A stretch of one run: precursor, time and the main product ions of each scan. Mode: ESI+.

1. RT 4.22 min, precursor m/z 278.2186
-----
96.0795; I=5
97.0754; I=3
98.0953; I=3
99.0907; I=3
100.0743; I=7
112.0860; I=5
114.0905; I=100
115.0912; I=5
120.0799; I=22
126.1014; I=5
130.0648; I=7
131.1284; I=7
132.0803; I=4
141.1132; I=2
142.0861; I=56
143.0889; I=5
146.0590; I=4
154.0965; I=2
159.0916; I=11
170.0601; I=3
171.1494; I=4
172.1450; I=3
185.1649; I=34
186.1685; I=5
188.0701; I=11
188.1754; I=5
195.1485; I=4
213.1626; I=36
214.1658; I=3
220.0878; I=2
230.1976; I=69
231.2007; I=7
236.1664; I=2
240.1808; I=3
253.1657; I=3
278.2206; I=4
-----

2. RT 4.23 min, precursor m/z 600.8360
-----
133.0602; I=3
199.1441; I=6
227.1389; I=32
228.1422; I=4
298.1763; I=19
299.1790; I=3
369.2137; I=3
421.7461; I=2
443.7413; I=3
457.2652; I=2
479.2596; I=3
548.3181; I=4
561.3252; I=5
561.8210; I=6
562.3218; I=3
570.3305; I=48
570.8318; I=27
571.3336; I=9
571.8342; I=2
583.8143; I=3
584.3152; I=2
592.3253; I=100
592.8268; I=58
593.3283; I=21
593.8292; I=6
600.8387; I=33
-----

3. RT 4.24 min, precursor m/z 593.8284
-----
133.0604; I=4
199.1451; I=3
227.1390; I=25
228.1420; I=3
270.1456; I=2
270.1816; I=2
298.1762; I=12
299.1795; I=3
369.2130; I=4
436.7347; I=4
472.2509; I=4
519.2917; I=2
541.3117; I=2
554.3182; I=4
554.8128; I=4
555.3129; I=3
563.3229; I=41
563.8242; I=22
564.3255; I=9
570.3310; I=2
576.8074; I=3
585.3183; I=100
585.8195; I=60
586.3203; I=22
586.8246; I=5
587.3212; I=2
592.3253; I=6
593.8309; I=37
-----

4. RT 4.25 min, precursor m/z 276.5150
-----
96.0794; I=11
112.0854; I=14
114.0908; I=59
115.0877; I=6
120.0804; I=11
126.1017; I=17
130.0643; I=22
132.0800; I=7
142.0861; I=48
146.0593; I=8
159.0918; I=41
166.0977; I=7
170.0600; I=8
185.1652; I=46
188.0704; I=43
195.1488; I=8
205.0972; I=13
212.1488; I=9
213.1611; I=44
225.1705; I=8
227.1581; I=8
230.1973; I=100
231.2006; I=11
236.1657; I=8
241.8307; I=10
251.1874; I=6
253.1659; I=11
269.2033; I=9
-----

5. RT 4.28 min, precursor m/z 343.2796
-----
95.0585; I=17
96.0804; I=18
98.0591; I=13
110.0699; I=17
112.0208; I=12
112.0867; I=28
116.0155; I=100
117.0688; I=24
120.0792; I=19
126.1024; I=35
127.0891; I=13
129.0690; I=17
129.1027; I=27
130.0653; I=31
132.0795; I=25
138.0658; I=16
141.0670; I=14
141.1038; I=16
143.1152; I=13
144.0121; I=39
144.0797; I=14
146.0602; I=37
154.0977; I=19
159.0910; I=35
162.0225; I=20
175.1200; I=23
188.0701; I=45
195.1248; I=13
202.0683; I=18
212.1475; I=31
225.1721; I=12
242.1636; I=15
269.1978; I=17
286.2065; I=22
292.2053; I=22
297.0874; I=18
-----

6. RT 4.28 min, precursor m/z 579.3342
-----
134.0262; I=3
145.0681; I=3
169.1312; I=3
199.1451; I=6
217.0960; I=3
221.0901; I=4
227.1385; I=11
228.1432; I=4
279.1343; I=3
284.1580; I=3
286.2068; I=4
295.1307; I=3
298.1731; I=7
376.1825; I=6
378.7285; I=3
379.2394; I=3
387.2436; I=58
387.7467; I=34
388.2430; I=9
417.1745; I=3
427.2322; I=4
445.0965; I=3
463.1840; I=3
466.2305; I=4
466.2649; I=6
471.4473; I=3
545.2272; I=3
570.3306; I=6
570.8235; I=12
571.3220; I=4
576.2310; I=4
576.2703; I=9
577.2724; I=7
577.3051; I=3
577.3433; I=3
579.3359; I=100
-----

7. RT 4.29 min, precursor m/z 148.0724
-----
95.0478; I=14
98.0139; I=6
100.9119; I=4
100.9971; I=5
102.9294; I=3
103.0530; I=100
104.0556; I=8
105.0446; I=14
105.0706; I=12
106.0658; I=12
107.0491; I=23
108.0825; I=4
110.0325; I=3
113.9582; I=4
114.9872; I=4
115.0546; I=10
116.9056; I=6
117.0550; I=7
117.0683; I=3
118.0642; I=22
119.0598; I=9
120.0820; I=14
121.0776; I=4
122.9646; I=3
128.0538; I=5
129.0436; I=5
131.0474; I=13
133.0538; I=4
133.0856; I=3
135.0905; I=4
136.1022; I=4
137.0466; I=14
142.0658; I=3
143.0725; I=3
144.0422; I=4
146.0601; I=7
-----

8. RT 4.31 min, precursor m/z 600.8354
-----
133.0603; I=3
199.1442; I=3
227.1389; I=19
228.1421; I=2
298.1761; I=12
369.2142; I=2
479.2595; I=2
548.3176; I=2
561.3250; I=3
561.8209; I=4
562.3219; I=2
570.3304; I=37
570.8318; I=21
571.3329; I=7
583.8137; I=3
592.3251; I=100
592.8266; I=58
593.3281; I=20
593.8288; I=5
600.8385; I=42
-----

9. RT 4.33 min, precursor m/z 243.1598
-----
95.0590; I=10
97.0751; I=12
105.0685; I=39
109.0744; I=10
112.0857; I=55
114.1020; I=17
115.0531; I=18
115.0857; I=28
118.0643; I=22
120.0796; I=34
122.0961; I=20
126.1018; I=61
130.0646; I=100
131.0678; I=12
132.0797; I=18
140.0808; I=11
142.0646; I=17
144.0787; I=23
146.0593; I=41
154.0746; I=14
159.0916; I=73
166.9957; I=14
169.1333; I=14
170.0600; I=36
175.0867; I=30
185.0587; I=11
188.0694; I=68
188.1502; I=40
189.1350; I=12
205.0959; I=11
217.1336; I=11
221.1617; I=14
233.1598; I=45
239.1865; I=16
240.1350; I=11
241.1549; I=19
-----

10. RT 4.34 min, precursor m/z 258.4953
-----
97.0745; I=5
99.0902; I=3
112.0860; I=23
114.1009; I=6
115.0856; I=21
126.1016; I=30
130.0641; I=16
130.0971; I=6
140.0815; I=3
146.0596; I=37
147.0641; I=3
148.0750; I=12
154.0971; I=5
158.0605; I=28
159.0640; I=4
160.0756; I=5
162.0551; I=6
175.0864; I=100
176.0895; I=9
186.0551; I=14
188.1507; I=21
204.0656; I=26
205.0691; I=4
207.1622; I=3
221.0924; I=14
221.1598; I=33
222.1596; I=3
225.1705; I=6
239.1867; I=9
240.1017; I=3
243.1626; I=100
243.8296; I=9
253.1651; I=7
256.2127; I=14
-----

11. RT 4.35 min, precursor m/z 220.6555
-----
97.0740; I=3
99.0910; I=6
103.0534; I=4
105.0693; I=4
106.0654; I=5
107.0479; I=100
108.0789; I=4
109.0774; I=3
112.0862; I=5
114.0897; I=4
115.0530; I=3
119.0720; I=4
120.0800; I=27
121.0651; I=11
123.0439; I=3
130.0647; I=7
131.0496; I=4
133.0322; I=4
134.9552; I=8
135.0907; I=3
136.0757; I=3
145.0768; I=2
147.0776; I=3
148.0752; I=44
149.0820; I=5
150.0913; I=5
151.0382; I=3
162.0548; I=3
162.0905; I=11
177.1399; I=5
178.0059; I=5
178.1222; I=5
185.1106; I=3
196.0129; I=3
200.0749; I=3
206.1184; I=8
-----

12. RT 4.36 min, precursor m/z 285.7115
-----
100.0742; I=3
100.1109; I=97
101.1152; I=6
112.0858; I=7
114.0905; I=25
116.0694; I=3
117.0686; I=4
120.0803; I=5
121.0760; I=12
126.1018; I=5
129.1012; I=7
130.0644; I=5
142.0864; I=7
146.0602; I=5
149.0702; I=100
149.1067; I=18
150.0735; I=8
159.0927; I=5
175.1183; I=3
185.1027; I=3
185.1650; I=4
188.0712; I=3
211.1445; I=12
213.1631; I=4
221.0927; I=4
222.0576; I=3
227.1175; I=68
227.1734; I=4
228.1205; I=12
230.1990; I=9
233.1577; I=4
241.1438; I=3
242.1266; I=3
269.1403; I=11
270.1387; I=3
284.1750; I=17
-----

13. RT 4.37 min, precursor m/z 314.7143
-----
95.0577; I=23
104.0526; I=30
112.0863; I=25
117.0691; I=25
126.0541; I=35
126.1016; I=49
129.1013; I=44
130.0645; I=93
133.0308; I=33
134.0269; I=50
146.0585; I=28
159.0918; I=64
165.0674; I=21
169.1321; I=25
170.0599; I=36
172.0604; I=31
173.0734; I=22
187.0866; I=30
188.0706; I=100
188.1485; I=26
199.1428; I=22
221.1604; I=57
233.1601; I=78
248.8256; I=22
256.1936; I=32
267.1491; I=29
270.1238; I=38
278.7057; I=54
279.2034; I=40
282.1603; I=50
283.1628; I=27
288.1610; I=64
295.0567; I=47
301.2344; I=22
307.7062; I=27
313.2120; I=43
-----

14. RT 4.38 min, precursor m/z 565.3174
-----
128.0686; I=8
129.1006; I=9
157.0631; I=8
204.0872; I=7
214.1074; I=14
227.1374; I=17
279.2020; I=8
319.2750; I=7
337.1894; I=9
341.1154; I=7
369.6577; I=7
372.2368; I=100
372.7365; I=23
373.2440; I=21
395.2432; I=13
395.7427; I=6
404.2435; I=9
409.0909; I=9
427.0996; I=10
447.2556; I=8
509.3013; I=8
526.3022; I=7
534.8156; I=9
535.3043; I=9
538.7753; I=6
539.7952; I=6
550.9614; I=9
556.3055; I=12
556.6382; I=8
556.8066; I=36
556.8927; I=7
557.3102; I=17
562.2587; I=13
562.3405; I=13
562.8516; I=9
563.3364; I=7
-----

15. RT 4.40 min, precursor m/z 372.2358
-----
97.0742; I=1
104.0518; I=1
112.0855; I=3
115.0854; I=2
126.1019; I=5
130.0641; I=1
140.0820; I=1
146.0590; I=1
159.0916; I=5
188.0702; I=7
205.0968; I=3
221.1585; I=1
223.1578; I=2
225.1708; I=1
230.1651; I=2
239.1503; I=1
239.1875; I=1
242.1985; I=1
250.1743; I=1
253.1657; I=1
256.1960; I=1
256.2129; I=1
270.1921; I=1
274.1884; I=1
279.1985; I=32
279.6997; I=9
280.2010; I=2
284.2079; I=1
304.1648; I=1
342.7140; I=2
351.2280; I=1
355.2109; I=1
355.7142; I=1
363.7248; I=1
364.2285; I=1
372.2379; I=100
-----

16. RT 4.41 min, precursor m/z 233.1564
-----
97.0730; I=10
105.0697; I=9
110.0598; I=10
112.0852; I=57
113.0721; I=10
117.0558; I=10
120.0441; I=27
120.0817; I=15
123.0937; I=13
128.0690; I=9
128.1073; I=23
129.1020; I=22
130.0642; I=32
132.0818; I=12
137.0402; I=9
145.0965; I=12
157.0664; I=9
158.0844; I=10
159.0915; I=32
161.1047; I=10
162.1223; I=25
173.0419; I=70
174.0559; I=18
177.1385; I=23
181.0988; I=12
183.1422; I=11
188.0722; I=14
188.0880; I=11
188.1183; I=29
188.1506; I=32
194.1648; I=26
214.1376; I=11
220.0907; I=10
220.1436; I=100
221.1629; I=16
230.1095; I=9
-----

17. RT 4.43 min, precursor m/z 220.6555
-----
98.0228; I=4
106.0630; I=4
107.0477; I=36
108.0674; I=4
109.0749; I=8
111.0908; I=5
112.0863; I=4
117.0694; I=6
120.0785; I=6
122.0842; I=4
122.9993; I=7
123.0932; I=6
129.0676; I=6
130.0634; I=12
134.0971; I=4
134.9564; I=11
135.0890; I=6
147.0878; I=4
148.0741; I=14
149.0630; I=4
150.0099; I=18
151.0125; I=4
152.9662; I=6
157.0625; I=4
169.0502; I=4
175.0851; I=5
176.0932; I=4
177.1389; I=19
178.0054; I=100
178.1396; I=5
179.0085; I=11
192.0963; I=4
196.0166; I=78
197.0151; I=4
198.0118; I=6
205.9998; I=8
-----

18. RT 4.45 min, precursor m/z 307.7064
-----
98.0594; I=8
103.0529; I=14
111.0792; I=34
112.0859; I=23
114.1017; I=8
115.0863; I=13
116.0149; I=11
120.0803; I=14
126.1023; I=15
130.0632; I=14
130.0968; I=7
131.0483; I=100
132.0517; I=11
132.0805; I=7
133.0322; I=7
136.9727; I=18
140.0822; I=7
146.0595; I=13
158.0923; I=15
159.0914; I=24
162.0222; I=12
170.0587; I=9
175.1193; I=22
188.0704; I=21
202.1230; I=9
213.1020; I=7
226.0084; I=11
233.1589; I=23
242.1947; I=7
248.8287; I=9
256.1969; I=17
270.1918; I=9
279.1993; I=12
305.1610; I=65
306.1646; I=17
307.7085; I=45
-----

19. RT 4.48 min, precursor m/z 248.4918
-----
95.0591; I=6
97.0746; I=7
99.0906; I=4
112.0859; I=33
114.1016; I=6
115.0530; I=4
115.0856; I=30
118.0643; I=12
126.1018; I=52
130.0644; I=92
130.0962; I=6
131.0688; I=8
132.0800; I=23
140.0813; I=6
142.0646; I=11
144.0800; I=12
146.0593; I=34
154.0970; I=6
159.0916; I=60
160.0951; I=8
170.0598; I=34
171.0631; I=4
183.1481; I=7
188.0704; I=100
189.0738; I=12
200.1539; I=4
205.0969; I=11
208.1437; I=5
214.1518; I=31
225.1710; I=19
233.1588; I=72
233.8276; I=7
239.1499; I=12
242.1973; I=21
-----

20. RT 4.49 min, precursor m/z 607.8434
-----
133.0601; I=4
213.1597; I=6
227.1391; I=6
241.1547; I=28
242.1581; I=4
298.1765; I=4
312.1921; I=14
313.1952; I=2
383.2296; I=3
443.7412; I=2
479.2604; I=3
555.3261; I=3
568.3334; I=5
568.8289; I=6
569.3290; I=3
577.3387; I=47
577.8397; I=27
578.3414; I=9
578.8433; I=3
590.8229; I=3
591.3218; I=2
599.3332; I=100
599.8346; I=58
600.3363; I=20
600.8380; I=5
607.8464; I=36
-----

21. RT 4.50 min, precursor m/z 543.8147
-----
199.1441; I=5
227.1391; I=27
228.1422; I=4
298.1761; I=14
299.1794; I=3
369.2124; I=2
372.2365; I=2
386.7197; I=2
400.2438; I=2
422.2383; I=3
491.2953; I=3
499.3101; I=2
504.3036; I=4
504.8048; I=3
513.3090; I=34
513.8107; I=19
514.3118; I=6
535.3040; I=100
535.8055; I=53
536.3069; I=17
536.8079; I=4
543.8173; I=23
-----

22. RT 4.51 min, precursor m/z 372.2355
-----
112.0859; I=4
115.0857; I=1
130.0642; I=1
140.0811; I=1
146.0592; I=1
157.1083; I=2
159.0917; I=6
183.1487; I=2
188.0704; I=8
189.0740; I=1
205.0969; I=3
214.1439; I=3
218.1575; I=1
223.1569; I=3
225.1709; I=3
241.1606; I=1
242.1975; I=2
250.1748; I=1
253.1657; I=2
256.1949; I=1
270.1929; I=3
271.1853; I=2
279.1979; I=35
279.6993; I=9
280.2007; I=1
287.2191; I=1
288.2031; I=1
318.1815; I=1
342.7137; I=4
343.2152; I=2
363.7244; I=6
364.2260; I=2
367.2455; I=1
372.2376; I=100
-----

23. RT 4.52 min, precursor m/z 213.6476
-----
97.0723; I=9
98.0584; I=58
99.0574; I=6
103.0527; I=6
105.0690; I=8
108.0424; I=9
111.0526; I=6
112.0864; I=10
114.0904; I=16
115.0529; I=6
121.0875; I=7
122.0838; I=7
123.1162; I=9
128.1056; I=6
138.1272; I=17
139.1294; I=6
140.0817; I=11
147.0910; I=9
154.0722; I=10
155.1534; I=15
164.0719; I=7
165.0557; I=6
165.0713; I=6
167.0615; I=6
173.0754; I=7
177.1391; I=8
178.0744; I=6
179.1190; I=7
183.0965; I=8
183.1491; I=20
189.0674; I=6
196.0924; I=6
197.1280; I=15
209.1760; I=7
211.1438; I=100
212.1468; I=16
-----

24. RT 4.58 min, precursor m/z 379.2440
-----
95.0592; I=1
112.0859; I=2
115.0857; I=2
126.1018; I=4
130.0646; I=1
140.0812; I=1
146.0596; I=1
159.0917; I=6
188.0706; I=8
189.0739; I=1
205.0970; I=3
221.1581; I=1
222.1604; I=1
225.1703; I=1
230.1650; I=4
239.1865; I=2
253.1660; I=2
256.2133; I=2
263.2032; I=1
277.6937; I=1
283.2243; I=1
284.2084; I=2
286.2059; I=32
286.7074; I=9
287.2089; I=2
288.2034; I=1
301.2346; I=2
318.1816; I=1
348.2231; I=1
349.7218; I=2
350.2233; I=1
358.2351; I=1
362.2195; I=1
370.7327; I=2
379.2460; I=100
-----

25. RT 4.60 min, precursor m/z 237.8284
-----
98.0585; I=4
105.0695; I=4
112.0856; I=34
114.1004; I=5
115.0531; I=4
115.0858; I=15
117.0562; I=4
118.0647; I=9
120.0799; I=5
126.1017; I=14
130.0643; I=34
132.0799; I=39
138.1264; I=4
140.0806; I=6
142.0642; I=7
144.0804; I=9
146.0597; I=20
154.0981; I=5
157.1085; I=27
158.0837; I=16
159.0915; I=100
160.0946; I=12
169.0750; I=5
170.0602; I=12
174.1349; I=14
183.1488; I=14
188.0703; I=43
188.1511; I=12
189.0717; I=4
189.0916; I=4
215.1439; I=6
217.0862; I=5
218.1488; I=5
221.1613; I=6
225.1714; I=15
237.8313; I=29
-----

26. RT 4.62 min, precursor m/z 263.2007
-----
95.0596; I=14
97.0750; I=22
98.0587; I=13
101.0226; I=14
103.0539; I=20
112.0856; I=72
114.1015; I=19
115.0855; I=57
118.0633; I=16
120.0797; I=100
126.1023; I=70
128.0485; I=20
130.0643; I=86
131.0479; I=52
131.0672; I=15
132.0514; I=15
132.0801; I=22
138.0654; I=25
142.0645; I=21
144.0794; I=20
146.0589; I=70
147.0622; I=13
154.0969; I=19
159.0913; I=40
166.0864; I=16
170.0593; I=31
188.0704; I=61
188.1505; I=49
191.1543; I=16
194.1634; I=12
202.0856; I=23
225.1688; I=15
239.1855; I=24
253.1645; I=14
256.2116; I=33
263.2026; I=43
-----

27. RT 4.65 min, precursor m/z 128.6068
-----
95.0496; I=9
98.0785; I=11
102.0346; I=12
103.0235; I=9
103.0530; I=100
103.0685; I=15
105.0420; I=24
105.0676; I=8
115.0532; I=14
117.0574; I=29
117.1076; I=5
118.0595; I=9
126.9567; I=12
127.0365; I=7
-----

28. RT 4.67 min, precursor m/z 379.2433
-----
112.0858; I=2
115.0857; I=1
126.1018; I=4
130.0644; I=1
140.0812; I=1
146.0594; I=1
159.0917; I=5
188.0704; I=7
189.0737; I=1
205.0970; I=3
221.1581; I=1
222.1598; I=1
225.1699; I=1
230.1646; I=3
239.1866; I=2
253.1659; I=1
256.2132; I=2
263.2030; I=1
277.6932; I=1
283.2242; I=1
284.2083; I=1
286.2056; I=29
286.7072; I=9
287.2084; I=1
288.2034; I=1
301.2345; I=1
318.1816; I=1
348.2230; I=1
349.7215; I=2
350.2233; I=1
358.2348; I=1
362.2193; I=1
370.7327; I=2
371.2341; I=1
379.2457; I=100
-----

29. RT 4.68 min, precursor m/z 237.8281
-----
95.0588; I=8
97.0750; I=12
105.0681; I=28
112.0857; I=42
114.1013; I=17
115.0859; I=30
120.0802; I=32
121.0830; I=7
122.0940; I=8
126.1019; I=53
130.0652; I=25
130.0957; I=9
132.0797; I=49
137.0224; I=15
142.0650; I=15
146.0601; I=9
154.0967; I=12
157.1083; I=13
158.0836; I=27
159.0915; I=100
160.0950; I=15
166.0854; I=6
174.1349; I=8
183.1508; I=7
185.1192; I=9
188.0705; I=23
188.1517; I=36
189.0904; I=16
191.1182; I=10
199.1400; I=7
207.1595; I=6
217.0862; I=40
221.1600; I=20
225.1712; I=16
235.1027; I=7
237.8310; I=59
-----

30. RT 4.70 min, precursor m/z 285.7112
-----
95.0585; I=12
109.0754; I=10
112.0855; I=33
115.0856; I=28
120.0793; I=20
120.0974; I=7
126.1010; I=36
130.0642; I=62
132.0808; I=15
144.0801; I=16
146.0593; I=12
151.0381; I=27
157.0640; I=8
159.0918; I=41
170.0616; I=11
185.1052; I=11
188.0706; I=67
188.1502; I=9
191.0824; I=7
193.0971; I=7
197.1668; I=7
205.0972; I=14
211.1448; I=11
222.1595; I=9
225.1720; I=17
229.1492; I=16
237.8313; I=20
239.1513; I=26
239.1863; I=12
253.1651; I=18
256.1777; I=11
256.2137; I=18
263.2015; I=14
283.2207; I=7
284.2089; I=8
285.7132; I=100
-----

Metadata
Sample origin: Photorhabdus or Xenorhabdus
Mass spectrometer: impact
Preparation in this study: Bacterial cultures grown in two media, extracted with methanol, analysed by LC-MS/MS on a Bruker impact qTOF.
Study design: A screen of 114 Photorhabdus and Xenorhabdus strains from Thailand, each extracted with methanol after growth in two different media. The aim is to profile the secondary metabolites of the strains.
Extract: methanol
Material: bacterial culture extract
Method: Bruker impact qTOF LC-MS/MS
Project: PhotoXeno Thai screen
Repository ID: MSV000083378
